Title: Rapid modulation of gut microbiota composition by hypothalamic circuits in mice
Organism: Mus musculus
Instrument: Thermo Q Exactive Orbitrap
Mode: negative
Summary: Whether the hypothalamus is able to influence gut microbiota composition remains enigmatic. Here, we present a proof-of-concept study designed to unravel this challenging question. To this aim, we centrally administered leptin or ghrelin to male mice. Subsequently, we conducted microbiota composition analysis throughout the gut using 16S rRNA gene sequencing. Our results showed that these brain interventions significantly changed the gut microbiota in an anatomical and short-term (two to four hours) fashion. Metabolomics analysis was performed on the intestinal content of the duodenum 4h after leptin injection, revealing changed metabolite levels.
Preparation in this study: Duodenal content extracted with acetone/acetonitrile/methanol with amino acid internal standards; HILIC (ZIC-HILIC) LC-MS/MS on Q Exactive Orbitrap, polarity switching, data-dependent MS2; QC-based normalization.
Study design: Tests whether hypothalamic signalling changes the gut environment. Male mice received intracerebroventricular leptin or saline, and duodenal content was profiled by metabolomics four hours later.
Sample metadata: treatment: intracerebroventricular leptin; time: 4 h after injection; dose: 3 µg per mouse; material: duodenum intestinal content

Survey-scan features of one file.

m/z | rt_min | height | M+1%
193.0361 | 23.62 | 8.9e4 | -
123.0628 | 23.62 | 6.6e4 | -
239.0778 | 23.62 | 3.7e4 | -
152.9970 | 23.62 | 3.1e4 | -
211.9143 | 23.68 | 1.1e5 | -
165.0569 | 23.68 | 3.5e4 | -
213.9173 | 23.68 | 3.0e4 | -
68.9958 | 23.73 | 3.0e5 | -
260.9159 | 23.73 | 8.9e4 | -
197.0676 | 23.73 | 5.0e4 | -
156.0677 | 23.73 | 4.0e4 | -
136.9111 | 23.73 | 3.1e4 | -
129.0321 | 23.73 | 3.0e4 | -
91.0278 | 23.78 | 4.0e5 | -
228.9048 | 23.78 | 8.0e4 | -
136.8958 | 23.78 | 5.2e4 | -
270.9352 | 23.78 | 4.3e4 | -
162.9835 | 23.78 | 4.1e4 | -
207.9406 | 23.78 | 3.9e4 | -
249.8921 | 23.78 | 3.0e4 | -
194.9250 | 23.84 | 1.4e5 | -
190.9503 | 23.84 | 4.3e4 | -
209.9197 | 23.94 | 1.2e5 | -
226.9096 | 24.00 | 1.6e5 | -
247.8924 | 24.00 | 1.3e5 | -
115.0414 | 24.00 | 6.9e4 | -
148.9199 | 24.00 | 6.4e4 | -
277.9064 | 24.00 | 5.8e4 | -
245.9030 | 24.00 | 4.2e4 | -
159.0674 | 24.00 | 2.4e4 | -
192.9296 | 24.05 | 3.5e5 | -
218.8767 | 24.05 | 2.3e5 | -
146.9245 | 24.05 | 1.4e5 | -
161.0466 | 24.05 | 1.4e5 | -
148.0450 | 24.05 | 1.1e5 | -
179.0572 | 24.05 | 9.0e4 | -
187.1096 | 24.05 | 7.0e4 | -
144.9246 | 24.05 | 4.8e4 | -
132.0679 | 24.05 | 3.8e4 | -
246.8948 | 24.05 | 3.5e4 | -
91.0284 | 24.11 | 3.0e5 | -
195.8116 | 24.11 | 1.2e5 | -
262.9116 | 24.11 | 6.2e4 | -
172.8311 | 24.16 | 4.0e4 | -
90.9114 | 24.16 | 4.0e4 | -
126.0210 | 24.16 | 3.2e4 | -
192.0674 | 24.16 | 2.9e4 | -
172.9423 | 24.16 | 2.9e4 | -
96.9611 | 24.21 | 7.8e4 | -
244.8967 | 24.21 | 5.5e4 | -
328.9039 | 24.21 | 4.7e4 | -
119.0362 | 24.21 | 4.1e4 | -
185.8461 | 24.21 | 3.6e4 | -
245.8948 | 24.27 | 6.5e5 | -
68.9958 | 24.27 | 2.9e5 | -
182.9806 | 24.27 | 8.2e4 | -
113.0258 | 24.27 | 6.0e4 | -
93.0103 | 24.27 | 4.9e4 | -
174.0418 | 24.27 | 3.4e4 | -
289.0677 | 24.32 | 6.3e4 | -
453.3047 | 24.32 | 4.3e4 | -
163.9147 | 24.32 | 3.8e4 | -
143.0725 | 24.32 | 3.2e4 | -
147.0311 | 24.37 | 4.8e4 | -
400.2786 | 24.37 | 3.9e4 | -
115.0050 | 24.37 | 3.6e4 | -
343.8939 | 24.37 | 3.1e4 | -
209.9496 | 24.43 | 1.6e5 | -
182.9978 | 24.43 | 1.0e5 | -
220.8735 | 24.43 | 6.4e4 | -
137.0468 | 24.43 | 5.9e4 | -
142.9974 | 24.43 | 4.0e4 | -
208.0548 | 24.43 | 3.7e4 | -
236.9543 | 24.43 | 3.4e4 | -
188.8586 | 24.43 | 3.3e4 | -
90.9808 | 24.48 | 3.7e5 | -
121.0307 | 24.48 | 1.9e5 | -
116.9085 | 24.48 | 4.6e4 | -
68.9958 | 24.59 | 3.8e5 | -
225.9270 | 24.59 | 1.0e5 | -
187.8703 | 24.59 | 6.5e4 | -
173.0576 | 24.59 | 4.6e4 | -
177.0413 | 24.59 | 4.0e4 | -
243.0097 | 24.59 | 4.0e4 | -
159.9874 | 24.59 | 3.4e4 | -
163.0414 | 24.59 | 3.3e4 | -
147.9712 | 24.64 | 4.2e4 | -
181.0377 | 24.64 | 3.5e4 | -
164.9283 | 24.64 | 3.1e4 | -
91.0282 | 24.69 | 3.6e5 | -
241.9895 | 24.69 | 3.5e4 | -
197.0675 | 24.69 | 3.2e4 | -
224.0416 | 24.69 | 2.3e4 | -
146.9842 | 24.75 | 1.1e5 | -
213.9172 | 24.80 | 6.6e4 | -
130.9935 | 24.80 | 4.6e4 | -
191.9296 | 24.80 | 3.4e4 | -
91.0272 | 24.85 | 4.5e5 | -
90.9803 | 24.85 | 3.0e5 | -
197.9638 | 24.85 | 1.8e5 | -
187.8528 | 24.85 | 9.0e4 | -
91.0223 | 24.85 | 7.7e4 | -
453.2858 | 24.85 | 6.9e4 | -
162.9835 | 24.85 | 4.2e4 | -
185.0940 | 24.85 | 3.1e4 | -
157.0129 | 24.91 | 3.1e5 | -
136.0358 | 24.91 | 6.1e4 | -
188.9339 | 24.91 | 4.5e4 | -
73.9708 | 24.91 | 4.3e4 | -
401.2914 | 24.91 | 3.5e4 | -
282.9407 | 24.91 | 3.2e4 | -
91.0154 | 24.96 | 1.9e5 | -
163.9299 | 24.96 | 4.4e4 | -
165.8377 | 24.96 | 4.3e4 | -
153.9012 | 24.96 | 4.0e4 | -
114.9911 | 24.96 | 4.0e4 | -
168.8880 | 25.02 | 2.3e5 | -
240.9024 | 25.02 | 1.2e5 | -
229.0055 | 25.02 | 1.0e5 | -
94.9726 | 25.02 | 6.2e4 | -
117.0571 | 25.02 | 5.5e4 | -
159.0673 | 25.02 | 4.1e4 | -
185.8459 | 25.02 | 3.7e4 | -
83.0256 | 25.07 | 1.6e5 | -
195.9065 | 25.07 | 6.9e4 | -
191.8632 | 25.07 | 5.6e4 | -
128.8793 | 25.07 | 4.4e4 | -
214.9540 | 25.07 | 4.3e4 | -
184.9031 | 25.07 | 4.2e4 | -
118.0061 | 25.07 | 4.0e4 | -
188.8587 | 25.07 | 3.9e4 | -
143.0724 | 25.07 | 2.5e4 | -
190.9293 | 25.12 | 6.3e5 | -
213.8840 | 25.12 | 1.8e5 | -
265.8772 | 25.12 | 5.2e4 | -
190.0190 | 25.12 | 4.7e4 | -
228.0647 | 25.12 | 4.2e4 | -
112.0417 | 25.12 | 4.2e4 | -
173.0941 | 25.12 | 4.0e4 | -
467.3013 | 25.12 | 3.6e4 | -
91.0977 | 25.12 | 3.5e4 | -
327.0949 | 25.12 | 3.3e4 | -
135.0520 | 25.12 | 3.2e4 | -
243.0624 | 25.12 | 3.1e4 | -
291.8990 | 25.12 | 2.9e4 | -
346.0557 | 25.12 | 2.9e4 | -
90.9818 | 25.18 | 3.1e5 | -
187.8715 | 25.18 | 8.2e4 | -
226.0654 | 25.18 | 6.7e4 | -
201.1251 | 25.18 | 5.5e4 | -
125.8741 | 25.23 | 3.6e4 | -
182.9863 | 25.28 | 3.6e5 | -
224.9091 | 25.28 | 1.5e5 | -
187.8533 | 25.28 | 8.9e4 | -
195.0518 | 25.28 | 6.8e4 | -
115.0414 | 25.28 | 6.3e4 | -
156.0676 | 25.28 | 4.6e4 | -
160.8801 | 25.28 | 4.3e4 | -
192.0673 | 25.28 | 3.7e4 | -
242.9438 | 25.28 | 3.4e4 | -
255.9219 | 25.28 | 2.7e4 | -
75.0090 | 25.34 | 5.6e5 | -
91.0276 | 25.34 | 4.0e5 | -
102.0206 | 25.34 | 3.0e5 | -
90.9946 | 25.34 | 1.2e5 | -
140.0366 | 25.34 | 5.9e4 | -
187.0985 | 25.34 | 5.7e4 | -
68.9958 | 25.39 | 3.5e5 | -
207.9191 | 25.39 | 2.0e5 | -
182.9806 | 25.45 | 1.1e5 | -
220.8736 | 25.45 | 5.1e4 | -
161.8768 | 25.50 | 6.5e5 | -
186.8984 | 25.50 | 4.1e5 | -
224.9999 | 25.50 | 5.5e4 | -
187.8708 | 25.55 | 1.0e5 | -
195.8559 | 25.55 | 8.8e4 | -
199.8505 | 25.55 | 5.0e4 | -
118.9320 | 25.55 | 4.2e4 | -
118.0241 | 25.61 | 3.1e4 | -
170.8343 | 25.66 | 1.7e5 | -
66.0098 | 25.66 | 1.2e5 | -
248.8871 | 25.66 | 5.9e4 | -
219.0149 | 25.66 | 3.2e4 | -
185.0575 | 25.66 | 3.2e4 | -
90.9817 | 25.71 | 3.7e5 | -
122.8956 | 25.71 | 2.8e5 | -
187.8532 | 25.71 | 1.1e5 | -
124.8924 | 25.71 | 1.0e5 | -
253.8265 | 25.71 | 3.7e4 | -
144.0466 | 25.71 | 3.5e4 | -
91.0223 | 25.77 | 6.0e4 | -
188.8956 | 25.82 | 1.3e5 | -
146.0293 | 25.82 | 4.7e4 | -
236.9538 | 25.82 | 3.6e4 | -
151.0273 | 25.87 | 2.1e5 | -
189.8707 | 25.87 | 6.9e4 | -
187.1095 | 25.87 | 6.5e4 | -
238.9320 | 25.87 | 4.6e4 | -
185.0939 | 25.87 | 4.3e4 | -
322.8394 | 25.87 | 3.6e4 | -
187.0985 | 25.87 | 3.4e4 | -
163.8740 | 25.93 | 1.4e5 | -
146.9732 | 25.93 | 7.8e4 | -
137.0467 | 25.93 | 3.8e4 | -
400.2791 | 25.93 | 3.4e4 | -
243.0623 | 25.93 | 2.7e4 | -
91.0275 | 25.98 | 4.3e5 | -
239.9040 | 25.98 | 9.8e4 | -
84.0097 | 25.98 | 5.1e4 | -
192.8564 | 25.98 | 4.4e4 | -
197.8905 | 26.04 | 1.9e5 | -
148.9712 | 26.04 | 1.5e5 | -
197.8528 | 26.04 | 9.4e4 | -
187.8724 | 26.04 | 8.8e4 | -
88.0045 | 26.04 | 5.2e4 | -
199.8508 | 26.04 | 4.8e4 | -
163.9093 | 26.04 | 4.5e4 | -
160.8803 | 26.04 | 4.4e4 | -
255.9219 | 26.04 | 4.4e4 | -
181.0378 | 26.04 | 4.3e4 | -
61.9898 | 26.04 | 4.2e4 | -
191.9950 | 26.04 | 2.8e4 | -
182.9827 | 26.09 | 2.0e5 | -
91.0151 | 26.09 | 1.1e5 | -
217.8781 | 26.09 | 6.2e4 | -
113.0257 | 26.09 | 3.8e4 | -
153.0317 | 26.09 | 3.3e4 | -
312.9291 | 26.09 | 3.1e4 | -
92.0107 | 26.14 | 1.0e5 | -
118.9318 | 26.14 | 3.6e4 | -
172.8313 | 26.20 | 7.8e4 | -
136.0358 | 26.20 | 4.9e4 | -
215.8812 | 26.25 | 2.0e5 | -
199.8875 | 26.25 | 7.4e4 | -
91.0305 | 26.25 | 6.3e4 | -
213.9115 | 26.25 | 6.2e4 | -
188.9339 | 26.25 | 5.2e4 | -
349.8583 | 26.25 | 4.5e4 | -
174.8296 | 26.25 | 3.8e4 | -
132.0679 | 26.25 | 3.6e4 | -
172.9423 | 26.25 | 3.4e4 | -
282.9408 | 26.25 | 3.4e4 | -
212.8853 | 26.30 | 4.2e5 | -
168.8372 | 26.30 | 1.1e5 | -
146.9731 | 26.30 | 8.2e4 | -
214.8917 | 26.30 | 6.7e4 | -
126.0210 | 26.30 | 5.0e4 | -
115.0414 | 26.30 | 4.7e4 | -
183.8990 | 26.30 | 3.5e4 | -
68.9958 | 26.36 | 5.0e5 | -
141.8691 | 26.36 | 4.1e5 | -
170.8718 | 26.36 | 1.5e5 | -
240.9111 | 26.36 | 1.1e5 | -
187.8714 | 26.36 | 1.1e5 | -
172.9588 | 26.36 | 9.1e4 | -
170.8851 | 26.36 | 8.0e4 | -
266.9247 | 26.36 | 4.7e4 | -
156.0677 | 26.41 | 3.4e4 | -
188.8623 | 26.46 | 4.0e5 | -
172.8688 | 26.46 | 1.1e5 | -
146.9610 | 26.46 | 7.9e4 | -
119.0363 | 26.46 | 5.2e4 | -
243.0098 | 26.46 | 3.8e4 | -
191.9294 | 26.46 | 3.5e4 | -
182.9863 | 26.52 | 4.8e5 | -
90.9810 | 26.52 | 3.7e5 | -
145.9509 | 26.52 | 7.2e4 | -
84.9437 | 26.52 | 4.8e4 | -
220.9627 | 26.52 | 4.1e4 | -
192.0675 | 26.52 | 3.7e4 | -
182.9817 | 26.57 | 1.4e5 | -
90.9930 | 26.57 | 1.0e5 | -
136.9111 | 26.57 | 6.7e4 | -
147.0311 | 26.57 | 4.5e4 | -
191.8633 | 26.62 | 6.5e4 | -
187.8549 | 26.62 | 6.5e4 | -
145.8632 | 26.62 | 5.1e4 | -
88.0046 | 26.62 | 4.6e4 | -
157.9718 | 26.62 | 3.8e4 | -
143.0724 | 26.62 | 3.1e4 | -
91.0282 | 26.68 | 3.2e5 | -
173.0576 | 26.68 | 4.5e4 | -
183.8989 | 26.68 | 2.9e4 | -
269.0876 | 26.73 | 3.6e4 | -
295.2278 | 26.73 | 3.5e4 | -
282.8410 | 26.78 | 6.2e4 | -
148.9812 | 26.78 | 4.7e4 | -
270.9351 | 26.78 | 2.9e4 | -
235.9539 | 26.84 | 3.5e5 | -
91.0268 | 26.84 | 2.5e5 | -
182.9978 | 26.84 | 1.8e5 | -
147.9642 | 26.84 | 1.1e5 | -
92.0107 | 26.84 | 8.1e4 | -
183.0051 | 26.84 | 5.1e4 | -
142.9974 | 26.84 | 3.5e4 | -
188.8587 | 26.84 | 3.4e4 | -
313.9310 | 26.84 | 2.9e4 | -
170.9453 | 26.89 | 8.3e4 | -
91.9908 | 26.89 | 8.3e4 | -
187.9351 | 26.89 | 6.0e4 | -
142.9829 | 26.89 | 6.0e4 | -
139.8739 | 26.89 | 4.9e4 | -
136.8959 | 26.89 | 3.7e4 | -
255.0094 | 26.89 | 3.0e4 | -
61.9751 | 26.89 | 2.4e4 | -
68.9958 | 26.94 | 5.8e5 | -
158.8478 | 26.94 | 3.8e5 | -
265.8506 | 26.94 | 8.4e4 | -
126.8823 | 26.94 | 7.4e4 | -
146.9744 | 26.94 | 7.3e4 | -
144.0314 | 26.94 | 4.8e4 | -
299.9309 | 26.94 | 4.2e4 | -
237.9505 | 26.94 | 3.9e4 | -
118.0173 | 26.94 | 3.3e4 | -
243.0624 | 26.94 | 2.8e4 | -
83.0256 | 27.00 | 1.5e5 | -
315.8335 | 27.00 | 1.4e5 | -
221.8429 | 27.00 | 7.8e4 | -
214.8915 | 27.00 | 5.3e4 | -
125.8742 | 27.00 | 4.9e4 | -
73.9708 | 27.00 | 3.6e4 | -
164.9582 | 27.00 | 3.3e4 | -
299.9190 | 27.05 | 2.7e4 | -
182.9828 | 27.10 | 2.4e5 | -
116.9299 | 27.10 | 2.2e5 | -
317.8303 | 27.10 | 1.1e5 | -
157.8844 | 27.10 | 8.7e4 | -
127.0526 | 27.10 | 4.2e4 | -
267.8476 | 27.16 | 5.2e4 | -
224.0416 | 27.16 | 4.0e4 | -
432.8386 | 27.16 | 3.7e4 | -
92.0351 | 27.16 | 3.7e4 | -
336.8160 | 27.16 | 3.4e4 | -
251.8382 | 27.16 | 2.2e4 | -
91.0274 | 27.21 | 3.5e5 | -
159.9731 | 27.21 | 9.3e4 | -
146.9732 | 27.21 | 9.0e4 | -
183.0556 | 27.21 | 4.2e4 | -
295.8200 | 27.21 | 3.8e4 | -
62.0014 | 27.21 | 2.2e4 | -
86.0001 | 27.27 | 5.3e5 | -
182.9974 | 27.27 | 2.1e5 | -
154.9294 | 27.27 | 5.0e4 | -
327.0946 | 27.27 | 4.5e4 | -
68.9958 | 27.32 | 6.1e5 | -
182.9813 | 27.32 | 2.6e5 | -
182.9814 | 27.32 | 1.9e5 | -
401.8989 | 27.32 | 1.2e5 | -
347.8612 | 27.32 | 8.8e4 | -
207.8376 | 27.32 | 6.1e4 | -
236.9538 | 27.32 | 5.1e4 | -
181.9007 | 27.32 | 3.6e4 | -
306.0765 | 27.32 | 3.6e4 | -
284.8379 | 27.32 | 3.6e4 | -
243.0095 | 27.32 | 3.5e4 | -
136.0163 | 27.32 | 2.7e4 | -
143.8662 | 27.37 | 2.7e5 | -
291.8990 | 27.37 | 8.2e4 | -
417.8728 | 27.37 | 7.5e4 | -
128.8793 | 27.37 | 4.7e4 | -
123.0628 | 27.37 | 3.6e4 | -
96.9232 | 27.37 | 3.3e4 | -
282.9407 | 27.37 | 3.2e4 | -
295.9204 | 27.37 | 2.7e4 | -
233.9304 | 27.37 | 2.6e4 | -
229.9376 | 27.43 | 4.7e4 | -
163.9301 | 27.43 | 3.3e4 | -
154.0158 | 27.43 | 3.3e4 | -
204.9324 | 27.43 | 3.1e4 | -
180.0675 | 27.43 | 2.7e4 | -
160.9165 | 27.48 | 3.3e4 | -
181.0377 | 27.48 | 3.0e4 | -
91.0272 | 27.53 | 2.8e5 | -
187.8733 | 27.53 | 9.7e4 | -
183.0049 | 27.53 | 5.9e4 | -
322.8389 | 27.53 | 5.5e4 | -
115.0414 | 27.53 | 4.1e4 | -
169.0631 | 27.53 | 2.7e4 | -
224.8275 | 27.59 | 9.0e4 | -
205.8403 | 27.59 | 6.3e4 | -
187.8694 | 27.59 | 6.2e4 | -
91.0293 | 27.59 | 5.9e4 | -
118.0241 | 27.59 | 4.0e4 | -
201.1253 | 27.59 | 4.0e4 | -
272.9118 | 27.59 | 3.8e4 | -
127.8714 | 27.59 | 3.6e4 | -
117.0572 | 27.59 | 2.9e4 | -
136.0528 | 27.59 | 2.8e4 | -
325.2389 | 27.59 | 2.7e4 | -
222.8303 | 27.64 | 6.1e4 | -
327.2334 | 27.64 | 3.8e4 | -
220.8735 | 27.69 | 8.9e4 | -
235.8646 | 27.69 | 8.4e4 | -
187.8713 | 27.69 | 7.7e4 | -
183.0048 | 27.69 | 7.5e4 | -
450.2855 | 27.69 | 2.9e4 | -
131.0475 | 27.69 | 2.6e4 | -
185.0939 | 27.69 | 2.4e4 | -
158.9921 | 27.69 | 2.4e4 | -
231.9438 | 27.75 | 7.5e5 | -
